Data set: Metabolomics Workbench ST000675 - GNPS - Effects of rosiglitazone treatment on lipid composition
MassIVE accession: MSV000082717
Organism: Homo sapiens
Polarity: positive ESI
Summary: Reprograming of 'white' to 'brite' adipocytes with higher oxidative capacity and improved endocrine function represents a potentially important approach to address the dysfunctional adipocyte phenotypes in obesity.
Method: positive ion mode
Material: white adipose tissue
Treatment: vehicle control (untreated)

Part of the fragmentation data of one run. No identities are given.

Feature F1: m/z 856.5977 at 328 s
strong (>30%): 856.5894
medium (5-30%): 671.5101 392.2849 820.4589 769.4803 208.0009 768.4432
weak (<5%): 649.5008 820.4174 820.4402 769.4412 564.2066 59.0694 309.2777 769.5078 59.0648

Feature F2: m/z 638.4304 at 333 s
strong (>30%): 621.3093 638.4363
medium (5-30%): 509.1868 565.2485 88.1128 453.1245
weak (<5%): 335.1747 279.1159 223.0499 453.1054 271.2006

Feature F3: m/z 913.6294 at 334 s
strong (>30%): 913.6241
medium (5-30%): 807.5175 695.3111 877.4930 860.4362 830.5674
weak (<5%): 309.2824 128.9532 219.1681 855.5793 112.0878 307.2629 184.0681 130.0971 129.1009

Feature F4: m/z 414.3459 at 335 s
strong (>30%): 414.3438 88.1138
medium (5-30%): 302.1424 365.3486 150.0701 102.1318
weak (<5%): 151.0767 119.0854

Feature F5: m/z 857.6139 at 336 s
strong (>30%): 857.6075
medium (5-30%): 756.5464 74.0982 849.0859 429.3687
weak (<5%): 756.5771 219.1717 757.5601 309.2787 603.2953 813.5196 283.2667 184.0773 309.2927 186.0795

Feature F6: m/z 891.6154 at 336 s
strong (>30%): 614.5224
medium (5-30%): 613.5192 874.5495 806.5085
weak (<5%): 327.2865 328.2910

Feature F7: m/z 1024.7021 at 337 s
strong (>30%): 1024.7036
medium (5-30%): 1006.6613 520.5093 309.2801 1016.1897
weak (<5%): 844.6083 538.5201 264.2685 1006.7029 502.5013 504.5262 682.5695 502.5159 1007.4542 1007.7095 862.6415 815.5397 282.2814 700.5447 459.2853 133.0916 682.5447

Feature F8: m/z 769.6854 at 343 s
strong (>30%): 385.3457
medium (5-30%): 769.6842 184.0735
weak (<5%): 709.5798 650.5046 185.0748 367.3333

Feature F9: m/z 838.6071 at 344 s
strong (>30%): 780.5546 578.5252
medium (5-30%): 184.0757 577.5300 653.5406 838.6077
weak (<5%): 577.5093 803.6048 578.5585

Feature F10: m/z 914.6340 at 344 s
strong (>30%): 914.6414
medium (5-30%): 309.2807 906.1334 722.5442 906.1017 726.5563
weak (<5%): 856.5721 469.3746 911.6982 725.5521 683.3759 335.2923 133.0889 726.5434 177.1164 273.2639 507.3716

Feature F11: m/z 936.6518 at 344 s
strong (>30%): 936.6511
medium (5-30%): 309.2789 928.1440
weak (<5%): 928.1094 595.4210 419.2281 876.5092 463.2344 919.6445 287.1502 375.2054 933.6122 133.0851 564.4413 335.3026 353.3008 507.2921 727.4846 696.5367 933.6676

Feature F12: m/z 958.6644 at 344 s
strong (>30%): 958.6654
medium (5-30%): 309.2790 950.1485
weak (<5%): 725.5565 353.2992 441.3699 133.0877 726.5688 740.5459 371.2334 564.4466 726.5332 955.5767 941.6544 89.0600 335.2956 503.3912 666.4837 287.1489 765.0105 551.3037 771.5175 243.1202 331.1755 727.5532 463.2524 723.5233 652.5067

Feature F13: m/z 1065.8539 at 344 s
strong (>30%): 703.5718 1065.8434 725.5565
medium (5-30%): 725.5845 184.0733 666.4773 542.4753
weak (<5%): 714.5708 704.5852 542.5100

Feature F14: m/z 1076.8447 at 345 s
strong (>30%): 725.5538 1076.8424
medium (5-30%): 666.4887 542.4920
weak (<5%): 666.4600

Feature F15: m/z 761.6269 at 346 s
strong (>30%): 703.5728
medium (5-30%): 184.0724 576.5067 761.6259

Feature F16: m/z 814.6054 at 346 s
strong (>30%): 756.5522
medium (5-30%): 629.5429 184.0745 628.5391
weak (<5%): 729.5328 627.5395 806.0565 309.2742

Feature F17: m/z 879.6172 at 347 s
strong (>30%): 879.6190
medium (5-30%): 283.2638 309.2784 871.1106 602.5213
weak (<5%): 862.6160 601.5128 844.6136 725.5612 353.3113 844.5623 696.5067 476.3169 862.3758 862.5475 520.4982 862.6617 667.4937 520.5130 239.1581 133.0855 819.4979 780.4633 763.3988 89.0598 520.5214

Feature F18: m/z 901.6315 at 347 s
strong (>30%): 901.6318
medium (5-30%): 893.1157 283.2628 309.2775
weak (<5%): 729.5272 728.5032 841.4825 728.5209 603.5338 133.0864 725.5391 602.5300 177.1110 866.6489 727.5649 893.6199 884.6065 287.1464 726.5544 683.4740 669.4514 371.2280 604.5515 601.5361

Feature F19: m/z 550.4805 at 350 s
strong (>30%): 445.3672
medium (5-30%): 550.4793 307.3013 429.3724 88.1125 139.0758 427.3529 165.0880 289.2877 193.0850
weak (<5%): 468.3453 163.1490 149.0989 191.1743 219.1417 217.1261 375.3132 311.2632 533.4127 283.2046 177.0944 121.1029 111.1177 417.3688 165.0557 205.1251

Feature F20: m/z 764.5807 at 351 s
strong (>30%): 579.5255
medium (5-30%): 578.5204 623.5010 577.5181 184.0727
weak (<5%): 706.5328

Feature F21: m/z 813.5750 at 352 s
strong (>30%): 628.5370
medium (5-30%): 627.5292
weak (<5%): 728.5114

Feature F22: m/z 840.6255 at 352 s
strong (>30%): 655.5560 782.5701 577.5207 184.0736
medium (5-30%): 605.5521 755.5396 651.5352 780.4755 654.5747 580.5336 805.6158 757.5585 755.5059 235.9970 653.5372 507.3283 696.4633 734.4301 605.4848 572.4659 657.4767 822.6443 777.4649 753.4086 653.5252
weak (<5%): 339.2822 822.4925 822.5573 777.4871 654.5555

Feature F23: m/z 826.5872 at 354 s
strong (>30%): 826.5833
medium (5-30%): 739.4545 457.2004 627.5215 184.0741 309.2768 818.0854 577.5178
weak (<5%): 766.5243 641.5129 809.6233 635.5518 796.4667 643.5344 335.2976 564.4261 549.4767 507.2842 808.4912 192.0076

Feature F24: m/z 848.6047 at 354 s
strong (>30%): 848.5970
medium (5-30%): 309.2774 733.5497 549.4857 575.4972 840.0708 732.5588 577.5206 788.4788
weak (<5%): 551.4999 184.0724 603.5283 813.5979 840.1027 761.4410 478.3289 479.3281 300.0133 753.3995 353.3100 732.5161 665.4948 371.2145 89.0607 331.1812 476.3030 585.5402 310.2828 509.2666 471.0641 441.2346 419.2216 840.1278 830.5433 133.0844

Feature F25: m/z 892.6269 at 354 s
strong (>30%): 892.6237
medium (5-30%): 309.2783 884.1089
weak (<5%): 615.5345 875.5702 627.5297 463.2515 577.5244 639.4449 391.3150 551.3849 375.2036 133.0881 520.4240 389.3129 595.4089 476.3160 736.4311 441.3591 683.3795

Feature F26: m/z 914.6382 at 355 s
strong (>30%): 914.6375
medium (5-30%): 309.2773 906.1203
weak (<5%): 854.5086 754.5372 654.5425 897.6064 906.1700 897.6445 732.5659 397.3286 137.0553

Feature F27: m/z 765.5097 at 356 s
strong (>30%): 624.5099
medium (5-30%): 184.0735 580.5266 579.5194 578.5228 623.5117
weak (<5%): 185.0751 624.5657 623.4885 338.2796 577.5178

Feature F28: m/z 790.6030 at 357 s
strong (>30%): 732.5536
medium (5-30%): 790.6041 184.0736
weak (<5%): 369.3530 605.5409

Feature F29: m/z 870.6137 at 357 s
strong (>30%): 870.6141
medium (5-30%): 309.2794 862.1042
weak (<5%): 551.3936 133.0847 265.2606 441.3609 375.1967 810.5212 89.0594 867.8288 599.5244 335.3061

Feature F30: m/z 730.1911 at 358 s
strong (>30%): 184.0728 727.5784 705.5906
medium (5-30%): 728.5731 668.4869 476.2995 544.5152 668.5087
weak (<5%): 695.4438 571.4941 125.0024 711.5663 695.4804 667.4946 522.5375 185.0742

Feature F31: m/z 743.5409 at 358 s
strong (>30%): 732.5526
medium (5-30%): 184.0725 695.4662 571.4637
weak (<5%): 549.4836 602.5074 733.5703

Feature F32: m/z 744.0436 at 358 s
strong (>30%): 732.5528 733.5571 184.0730
medium (5-30%): 695.4548 571.4735 696.4623 550.4771 476.3133 572.4737 146.9834
weak (<5%): 185.0777 550.5004

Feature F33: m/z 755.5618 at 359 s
strong (>30%): 696.4644 572.4707
medium (5-30%): 550.4923 571.4697 146.9823 695.4575

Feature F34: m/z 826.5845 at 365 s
strong (>30%): 826.5851 309.2791
medium (5-30%): 818.0762 627.5295
weak (<5%): 739.4498 782.5687 809.5756 641.5617 341.3039 353.3041 641.5411 265.2516 133.0850 459.3636 823.9117 818.5703 331.1687 287.1505 177.1118 639.4500 184.0721 503.4044

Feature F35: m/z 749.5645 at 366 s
strong (>30%): 184.0731 739.5695 717.5866 740.5674 718.5916 680.4952
medium (5-30%): 681.5081 691.5463 597.4849 556.4999 690.5269 722.4693 721.4749 722.4919 549.4816 185.0789 557.5072 283.2620 691.5206
weak (<5%): 310.2798 388.3026 557.4955 309.2764 312.2859 564.5147 387.2878 186.0777 563.4971 722.5116 284.2613 575.5101 146.9823 721.5462 718.5202 556.5203 86.0985

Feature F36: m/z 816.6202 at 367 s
strong (>30%): 758.5689
medium (5-30%): 816.6218 184.0737
weak (<5%): 627.5347

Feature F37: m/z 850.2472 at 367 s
strong (>30%): 850.2498 355.0718
medium (5-30%): 371.1025 445.1179 429.0879 281.0536 815.2177 341.0155 503.1157 266.9992 577.1260
weak (<5%): 223.0605 417.3622 841.5880 309.2793 519.1427 297.0787 310.2707 221.0867 415.0283 832.7368 790.5822 593.1461 549.4969 207.0298 815.2514 184.0768 651.5340 359.0042 266.2581 463.1280 147.0657 389.1053 369.0930 89.0622 797.5382

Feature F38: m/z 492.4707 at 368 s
strong (>30%): 429.3693 492.4753 363.1757 475.2994 236.2365 264.2592 419.2397 251.0424
medium (5-30%): 282.2812 429.3889 447.3837 475.2772 307.1074 102.1316 397.0755 383.0245 165.0916 419.2592 175.1164 57.0767 224.2313 417.3756 474.4700
weak (<5%): 224.2408 163.1145 399.0593 391.2402

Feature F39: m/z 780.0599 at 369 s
strong (>30%): 758.5590 184.0743 760.5616 759.5811 597.4722
medium (5-30%): 721.4720 759.6112 721.4410 721.5585 309.2908
weak (<5%): 759.5594 185.0707

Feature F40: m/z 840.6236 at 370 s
strong (>30%): 782.5666
medium (5-30%): 655.5602 184.0726
weak (<5%): 654.5511 780.5385
